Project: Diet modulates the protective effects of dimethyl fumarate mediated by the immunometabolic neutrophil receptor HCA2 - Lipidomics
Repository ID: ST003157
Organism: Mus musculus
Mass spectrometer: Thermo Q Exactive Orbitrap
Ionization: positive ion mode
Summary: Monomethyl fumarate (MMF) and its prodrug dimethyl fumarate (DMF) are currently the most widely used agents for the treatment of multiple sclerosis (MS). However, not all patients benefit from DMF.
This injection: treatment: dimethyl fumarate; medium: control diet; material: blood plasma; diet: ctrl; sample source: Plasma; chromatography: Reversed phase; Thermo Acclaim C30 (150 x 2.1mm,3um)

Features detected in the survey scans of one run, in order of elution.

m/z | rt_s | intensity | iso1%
830.6039 | 954 | 2.0e5 | 55
902.6999 | 957 | 1.3e6 | 57
804.6479 | 957 | 1.2e6 | 52
874.6682 | 957 | 9.1e5 | 59
889.6884 | 957 | 8.0e5 | 57
846.7041 | 957 | 5.1e5 | -
1463.2824 | 957 | 5.0e5 | 77
855.6923 | 957 | 4.7e5 | 72
924.6831 | 957 | 3.3e5 | 47
780.6706 | 957 | 3.0e5 | -
934.7181 | 957 | 2.3e5 | -
1180.5937 | 957 | 1.9e5 | 87
891.6538 | 959 | 7.9e6 | 54
959.6415 | 959 | 2.6e6 | 55
1624.3423 | 959 | 2.1e6 | 93
1027.6292 | 959 | 1.7e6 | 51
833.7092 | 959 | 1.4e6 | 61
839.6377 | 959 | 9.5e5 | 46
746.6061 | 959 | 9.0e5 | 37
881.6249 | 959 | 8.9e5 | 57
908.6438 | 959 | 7.4e5 | 53
684.6498 | 959 | 7.2e5 | 45
905.6693 | 959 | 6.9e5 | 49
830.6627 | 959 | 6.7e5 | 45
1163.6051 | 959 | 6.4e5 | 59
1041.6450 | 959 | 5.8e5 | 49
630.5793 | 959 | 5.5e5 | 42
1602.3588 | 959 | 5.3e5 | 97
824.1675 | 959 | 5.2e5 | -
1224.0051 | 959 | 4.4e5 | 125
973.6568 | 959 | 4.3e5 | 57
1017.5991 | 959 | 4.1e5 | 47
796.6229 | 959 | 3.6e5 | 69
1258.4996 | 959 | 3.6e5 | -
976.6306 | 959 | 3.5e5 | 49
1231.5910 | 959 | 3.4e5 | 54
1177.6206 | 959 | 3.2e5 | 56
1085.5866 | 959 | 3.1e5 | 68
1326.9896 | 959 | 3.0e5 | -
1292.4917 | 959 | 2.9e5 | 87
1044.6194 | 959 | 2.8e5 | 49
1692.3244 | 959 | 2.8e5 | -
590.5868 | 959 | 2.7e5 | 43
798.6364 | 959 | 2.5e5 | -
826.6292 | 959 | 2.5e5 | -
808.6611 | 959 | 2.3e5 | -
1153.5739 | 959 | 2.2e5 | 68
852.6446 | 959 | 2.1e5 | 58
1112.6050 | 959 | 2.0e5 | 53
1258.9989 | 959 | 2.0e5 | -
1716.3834 | 959 | 2.0e5 | 93
772.6199 | 959 | 2.0e5 | -
768.5885 | 959 | 1.9e5 | 53
852.6856 | 962 | 1.9e6 | 49
1095.6168 | 962 | 1.2e6 | 51
948.7417 | 962 | 6.9e5 | 59
1109.6321 | 962 | 4.5e5 | 63
764.5927 | 962 | 4.5e5 | 56
949.6118 | 962 | 4.5e5 | 50
517.4612 | 962 | 3.5e5 | -
783.6733 | 962 | 3.4e5 | -
964.7380 | 962 | 2.7e5 | 40
771.6124 | 962 | 2.3e5 | -
892.1549 | 962 | 2.2e5 | -
860.7321 | 962 | 2.1e5 | -
766.6563 | 962 | 2.1e5 | 42
1299.5803 | 962 | 2.0e5 | 76
832.6203 | 964 | 7.2e5 | 59
846.6738 | 964 | 2.8e5 | 61
898.6659 | 964 | 2.7e5 | -
860.6512 | 964 | 2.6e5 | 67
846.2927 | 966 | 9.4e6 | 80
829.2666 | 966 | 2.9e5 | 84
876.6835 | 969 | 1.4e6 | 59
810.6384 | 971 | 1.8e6 | 52
669.6186 | 971 | 4.0e5 | -
854.6025 | 971 | 3.7e5 | 59
780.6731 | 972 | 3.7e6 | 51
915.7058 | 972 | 1.8e6 | 67
618.6194 | 972 | 1.7e6 | 43
875.7135 | 972 | 6.1e5 | -
910.7555 | 972 | 4.6e5 | 69
600.6088 | 972 | 2.5e5 | 46
820.6649 | 975 | 1.0e7 | 52
798.6842 | 975 | 2.8e6 | 55
834.6384 | 975 | 8.5e5 | 44
647.5567 | 975 | 4.6e5 | 47
888.6499 | 975 | 2.5e5 | 43
856.6204 | 975 | 2.3e5 | 54
625.5182 | 975 | 2.1e5 | 50
671.5600 | 976 | 2.4e6 | 45
619.5285 | 976 | 1.7e6 | 41
656.5973 | 976 | 9.7e5 | 46
631.5671 | 976 | 6.2e5 | 42
758.6077 | 976 | 6.1e5 | 53
666.6048 | 976 | 5.5e5 | 49
668.6565 | 976 | 5.4e5 | 55
830.7085 | 976 | 5.3e5 | -
909.7159 | 976 | 5.3e5 | 49
616.6042 | 976 | 4.0e5 | 41
579.5361 | 976 | 2.5e5 | 48
634.6144 | 976 | 2.1e5 | 49
605.5519 | 979 | 7.7e5 | 43
880.6783 | 979 | 5.9e5 | 65
645.5446 | 980 | 3.3e6 | 44
661.5400 | 980 | 6.4e5 | 41
640.5892 | 980 | 5.4e5 | 42
878.7007 | 983 | 2.3e6 | 55
776.6544 | 983 | 1.4e6 | 47
577.5179 | 983 | 5.6e5 | 41
900.6835 | 983 | 3.0e5 | 60
786.6386 | 983 | 2.4e5 | 38
798.6368 | 983 | 2.1e5 | -
882.6897 | 983 | 1.9e5 | 80
808.6226 | 985 | 1.1e6 | 48
576.5358 | 985 | 1.0e6 | 40
581.4913 | 985 | 5.4e5 | 42
603.5335 | 985 | 5.4e5 | 39
597.4655 | 985 | 3.4e5 | 36
830.6039 | 985 | 3.0e5 | 57
852.5884 | 985 | 2.3e5 | 62
913.6913 | 987 | 8.2e5 | 59
981.2811 | 987 | 6.9e5 | 80
980.2802 | 987 | 6.8e5 | -
734.6065 | 987 | 2.4e5 | 49
802.6694 | 988 | 4.8e6 | 51
908.7362 | 988 | 4.6e5 | 53
1229.1121 | 988 | 3.1e5 | -
648.6291 | 991 | 7.6e6 | 49
1318.2333 | 991 | 4.8e6 | 91
612.6079 | 991 | 1.7e6 | 50
841.7166 | 991 | 1.5e6 | 57
686.5845 | 991 | 9.5e5 | 45
836.6515 | 991 | 7.0e5 | -
1022.7584 | 991 | 6.6e5 | 70
824.6505 | 991 | 5.6e5 | 59
707.6781 | 991 | 3.7e5 | 52
863.7018 | 991 | 2.6e5 | 50
738.5990 | 991 | 2.4e5 | 54
942.5610 | 991 | 2.3e5 | -
706.6816 | 991 | 2.1e5 | -
264.2681 | 991 | 1.9e5 | -
760.6216 | 993 | 2.1e6 | 48
856.6764 | 993 | 1.7e6 | 57
619.6023 | 993 | 7.8e5 | 41
782.6040 | 993 | 6.6e5 | 45
804.5861 | 993 | 5.2e5 | 39
825.6852 | 993 | 3.3e5 | -
872.5728 | 993 | 2.5e5 | 41
697.5741 | 993 | 2.1e5 | 48
810.6822 | 993 | 2.1e5 | -
749.5481 | 996 | 2.7e6 | 56
744.5927 | 996 | 1.3e6 | 57
727.5663 | 996 | 1.2e6 | 59
803.7003 | 996 | 1.2e6 | 55
765.5221 | 996 | 2.4e5 | -
852.6830 | 1000 | 4.5e6 | 52
854.6970 | 1000 | 2.5e6 | 50
654.6391 | 1000 | 1.9e6 | 47
676.6208 | 1000 | 1.9e6 | 42
911.7281 | 1000 | 1.8e6 | 53
784.6203 | 1000 | 4.8e5 | 52
932.7901 | 1000 | 3.7e5 | 64
636.6278 | 1000 | 3.0e5 | -
644.5942 | 1003 | 1.1e7 | 45
604.6017 | 1003 | 6.0e6 | 46
622.6123 | 1003 | 2.7e6 | 43
937.7450 | 1003 | 2.1e6 | 60
810.6375 | 1003 | 1.5e6 | 54
1266.1989 | 1003 | 9.7e5 | 92
870.6931 | 1003 | 9.4e5 | 49
874.6658 | 1003 | 8.5e5 | 62
586.5908 | 1003 | 7.2e5 | 39
772.6574 | 1003 | 6.9e5 | 52
671.5572 | 1003 | 3.4e5 | -
660.5678 | 1003 | 3.3e5 | -
1058.6306 | 1003 | 2.9e5 | -
832.6178 | 1003 | 2.8e5 | -
884.7330 | 1003 | 2.8e5 | -
906.7695 | 1003 | 2.6e5 | 77
669.6180 | 1003 | 2.5e5 | -
854.6010 | 1003 | 2.3e5 | -
1126.6208 | 1003 | 2.3e5 | 78
968.6420 | 1003 | 1.9e5 | -
917.7192 | 1005 | 8.8e6 | 58
1652.3721 | 1005 | 4.7e6 | 109
877.7262 | 1005 | 4.1e6 | 59
973.6559 | 1005 | 3.7e6 | 53
1459.2859 | 1005 | 2.8e6 | 98
912.7669 | 1005 | 2.5e6 | 68
1041.6433 | 1005 | 2.5e6 | 60
1732.4103 | 1005 | 1.8e6 | 102
1630.3904 | 1005 | 1.5e6 | 108
818.6627 | 1005 | 1.3e6 | 56
1245.5284 | 1005 | 1.3e6 | 101
838.1819 | 1005 | 1.2e6 | 20
933.6931 | 1005 | 1.1e6 | 52
895.6390 | 1005 | 1.0e6 | 56
922.6581 | 1005 | 9.9e5 | 72
1279.5218 | 1005 | 9.7e5 | 79
